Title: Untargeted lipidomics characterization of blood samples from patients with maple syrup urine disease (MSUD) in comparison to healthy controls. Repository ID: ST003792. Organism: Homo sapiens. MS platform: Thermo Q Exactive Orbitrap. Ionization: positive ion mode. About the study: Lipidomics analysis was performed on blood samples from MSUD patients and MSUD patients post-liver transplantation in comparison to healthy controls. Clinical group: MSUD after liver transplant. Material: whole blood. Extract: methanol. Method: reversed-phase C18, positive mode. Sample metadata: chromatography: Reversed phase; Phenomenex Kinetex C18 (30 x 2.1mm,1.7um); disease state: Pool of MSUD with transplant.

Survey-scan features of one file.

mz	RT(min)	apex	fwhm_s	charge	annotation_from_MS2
478.2930	1.29	1.6e6	5	1
666.4336	1.31	1.1e6	5	-
450.3576	1.31	7.5e5	5	1	C27H48NO4+
139.1231	1.31	5.8e5	52	-	C8H15N2+
400.3419	1.34	1.8e7	5	1
528.3079	1.36	7.1e5	5	1	LPE 22:5, C27H46NO7P [M+H]+
1095.6267	1.38	9.2e5	5	1
548.3169	1.38	7.8e5	6	2
546.3548	1.40	8.5e5	6	1
496.3388	1.42	1.1e8	5	1
426.3569	1.42	3.3e7	5	1	C25H48NO4+
518.3210	1.42	4.4e6	5	1
534.2948	1.42	2.8e6	5	1
554.3919	1.42	2.0e6	5	1
1111.5076	1.42	3.4e5	5	1
526.3132	1.44	1.9e7	4	1
594.3756	1.44	2.3e6	5	1
580.3599	1.44	6.5e5	5	1
601.3335	1.44	6.2e5	5	-
548.2954	1.44	5.4e5	4	-
341.3044	1.44	4.8e5	5	1
504.3076	1.44	3.9e5	6	1
454.2921	1.46	1.6e7	5	1	LPE 16:0, C21H44NO7P [M+H]+
610.3341	1.46	6.3e5	5	-	C28H53NO11P+
476.2743	1.46	4.0e5	5	-
624.3499	1.48	1.6e6	5	1
522.3552	1.51	9.1e6	5	1	LPC 18:1, C26H52NO7P [M+H]+
414.3574	1.51	5.0e5	9	1	CAR 17:0, C24H47NO4 [M+H]+
552.3291	1.51	4.9e5	5	1	C26H51NO9P+
544.3370	1.51	4.8e5	5	1	LPC 18:1, C26H52NO7P [M+Na]+
560.3114	1.51	4.1e5	5	-
464.3134	1.51	4.1e5	5	1
452.3732	1.53	8.0e5	5	-
480.3083	1.55	1.0e7	5	1
480.3437	1.55	1.3e6	4	1
570.4569	1.55	3.5e5	21	1
482.3602	1.57	3.0e6	5	-	C24H53NO6P+
530.3239	1.57	1.6e6	5	1	LPE 22:4, C27H48NO7P [M+H]+
652.3815	1.57	8.0e5	7	1
636.4228	1.57	6.0e5	7	-
510.3554	1.59	1.4e6	7	1
438.2977	1.62	8.0e6	4	1	LPE O-16:1, C21H44NO6P [M+H]+
650.4386	1.62	1.7e6	5	1
440.3143	1.62	1.1e6	4	-
508.3761	1.64	1.8e6	4	1
694.4644	1.64	4.7e5	4	-	C35H69NO10P [M]+
428.3731	1.68	1.3e7	4	1
464.3134	1.68	2.8e6	4	1	LPE O-18:2, C23H46NO6P [M+H]+
330.3364	1.68	1.1e6	5	1
466.3302	1.68	4.4e5	4	-
589.3268	1.70	5.7e5	5	-
546.3525	1.75	6.6e6	4	1	LPC 18:0, C26H54NO7P [M+Na]+
562.3265	1.75	2.0e6	4	1
454.3887	1.75	1.3e6	4	-	C27H52NO4+
524.3706	1.77	3.8e7	4	1
622.4071	1.77	1.3e6	5	-
582.4235	1.77	1.2e6	4	-
566.3812	1.77	5.6e5	4	-
608.3916	1.77	3.7e5	9	1
452.3130	1.79	3.5e5	5	1
482.3237	1.81	7.0e6	5	1
430.3889	1.81	4.8e5	6	1
580.3603	1.81	4.2e5	5	-	C28H55NO9P+
550.3862	1.81	3.5e5	5	-	LPC 20:1, C28H56NO7P [M+H]+
876.5219	1.83	2.2e6	8	1
256.2633	1.83	6.9e5	27	1
703.5378	1.83	4.0e5	5	1
654.3312	1.85	1.6e7	4	1
637.3047	1.85	5.1e6	4	1
724.4092	1.85	3.3e6	4	1
738.4248	1.85	1.5e6	4	-
846.5479	1.85	1.4e6	8	1
904.5532	1.85	5.5e5	6	1
664.4540	1.85	4.1e5	6	-
695.3577	1.88	6.5e6	4	1
806.5527	1.88	1.3e6	12	1	C42H81NO11P+
510.3917	1.88	1.0e6	4	-	LPC O-18:0, C26H56NO6P [M+H]+
678.4700	1.90	7.9e5	8	1
804.5008	1.90	7.8e5	8	1
860.5274	1.92	2.2e6	14	-
862.5402	1.92	7.2e5	10	1
564.3658	1.92	4.7e5	5	-
466.3292	1.94	5.7e6	4	1
788.5429	1.94	1.4e6	8	-
858.5115	1.94	5.0e5	17	1
830.5530	1.96	2.4e6	15	1
419.3520	1.96	5.9e5	4	-	C27H47O3+
828.5371	1.96	4.8e5	16	1
715.5382	1.96	4.6e5	4	1
854.5528	1.96	3.7e5	14	1
832.5682	1.98	2.4e6	9	1
861.5309	1.98	1.1e6	14	-
888.5581	1.98	4.8e5	13	1
358.3679	2.01	2.2e6	5	1
788.5063	2.01	9.9e5	13	1
786.5276	2.01	5.3e5	9	1
592.3973	2.01	4.8e5	6	1
820.5332	2.03	6.8e5	5	1
814.5210	2.03	6.8e5	22	-
594.4132	2.03	4.7e5	6	1
552.4021	2.03	4.4e5	4	-	LPC 20:0, C28H58NO7P [M+H]+
363.2526	2.05	4.7e5	12	1
682.5460	2.05	3.8e5	8	1
874.5792	2.07	1.1e6	8	1
608.4279	2.07	1.0e6	4	-
638.5195	2.07	4.0e5	8	1
852.5368	2.07	3.7e5	12	1
790.5579	2.09	4.2e7	6	1
812.5400	2.09	8.2e6	5	1	C42H80NNaO10P+
848.6108	2.09	3.3e6	6	1	C49H87NO8P+
844.5319	2.09	2.1e6	6	1
828.5107	2.09	1.8e6	6	1	C42H80KNO10P+
834.5820	2.09	7.7e5	14	1
856.5686	2.09	5.0e5	17	1
594.4927	2.09	4.4e5	8	1
832.5307	2.11	9.3e5	6	1
284.2944	2.11	9.2e5	8	1
550.4671	2.11	4.1e5	8	1	C30H64NO7+
770.4957	2.11	3.9e5	8	1
815.5245	2.11	3.4e5	22	-
748.5112	2.13	1.6e6	6	1
838.5561	2.13	7.7e5	10	1
796.5104	2.13	3.6e5	13	1
874.6253	2.13	3.6e5	9	1
401.3408	2.15	2.1e7	4	1
788.5423	2.15	5.5e6	8	1
816.5728	2.15	5.3e6	8	1
367.3355	2.15	1.9e6	5	1
858.5839	2.15	1.7e6	10	1
774.5265	2.15	1.5e6	8	1
860.5985	2.15	1.3e6	8	1
804.5732	2.15	8.9e5	8	1
839.6270	2.15	5.0e5	5	1
439.2965	2.15	4.4e5	4	-
385.3460	2.15	4.4e5	5	-
872.5619	2.15	3.6e5	14	1
841.6401	2.15	3.4e5	8	1
814.5567	2.18	2.9e6	11	1
622.4434	2.18	1.7e6	5	1	C32H65NO8P+
816.5364	2.18	1.4e6	15	1
772.5111	2.22	8.5e5	17	1
844.5679	2.22	3.7e5	11	1
810.5258	2.24	8.6e5	13	1
826.5215	2.24	7.8e5	6	1
748.5466	2.24	5.4e5	8	1
399.3255	2.24	4.1e5	5	-
391.2838	2.26	2.4e7	6	1
449.3371	2.26	3.2e6	6	1
843.6572	2.26	2.8e6	6	1
478.3888	2.26	2.3e6	6	1	C29H52NO4+
413.2658	2.26	2.1e6	6	1
429.2399	2.26	1.9e6	6	1
149.0233	2.26	1.4e6	6	1
209.0807	2.26	1.3e6	6	1
418.3676	2.26	1.2e6	4	-	C27H48NO2+
191.0701	2.26	1.2e6	6	1	C11H11O3+
403.3572	2.26	1.1e6	4	-
279.1588	2.26	9.6e5	6	1
746.5318	2.26	8.2e5	8	1	C40H77NO9P+
798.5268	2.26	7.5e5	17	1
464.3730	2.26	7.5e5	6	1	C28H50NO4+
492.4044	2.26	6.5e5	6	1
385.3464	2.26	5.0e5	5	-
167.0338	2.26	4.8e5	6	-	C8H7O4+
450.3575	2.26	4.5e5	5	1
436.3417	2.26	4.1e5	6	1
818.5894	2.28	1.5e7	5	1
800.5419	2.28	1.4e6	13	1
840.5721	2.28	1.1e6	8	1
458.4200	2.28	8.2e5	6	1
756.5541	2.28	6.9e5	8	-	PC 34:3, C42H78NO8P [M+H]+
876.6423	2.28	6.5e5	6	1
783.5734	2.28	5.9e5	5	1
430.3889	2.28	3.8e5	8	1
371.3153	2.30	1.4e7	6	1	Di(2-ethylhexyl) adipate, C22H42O4 [M+H]+
388.3419	2.30	2.9e6	6	1	C22H46NO4+
393.2977	2.30	1.5e6	5	1
409.2711	2.30	1.2e6	6	1
259.1902	2.30	6.2e5	6	1
429.3684	2.30	5.5e5	6	1
804.5396	2.30	4.1e5	8	1
647.5115	2.32	2.4e6	4	-	SM 30:1;O2, C35H71N2O6P [M+H]+
796.5465	2.32	1.1e6	8	1
794.5297	2.32	6.3e5	9	1
776.5421	2.32	4.3e5	6	1
782.5317	2.32	3.5e5	20	-
842.5887	2.35	1.0e6	11	1
841.6413	2.35	1.0e6	6	1
857.5140	2.35	5.7e5	4	-
730.5010	2.35	5.4e5	9	1
830.5979	2.35	5.2e5	9	1
714.5058	2.35	3.5e5	6	-	PE 34:3, C39H72NO8P [M+H]+
772.5477	2.37	1.3e7	9	1
673.5272	2.37	2.9e6	4	1	SM 32:2;O2, C37H73N2O6P [M+H]+
798.5623	2.37	2.0e6	9	1	C42H82NNaO9P+
832.5109	2.37	1.0e6	5	1
844.6039	2.37	8.3e5	8	1
756.5165	2.37	8.2e5	9	1
368.4248	2.37	8.1e5	8	1
130.1591	2.37	7.2e5	106	-
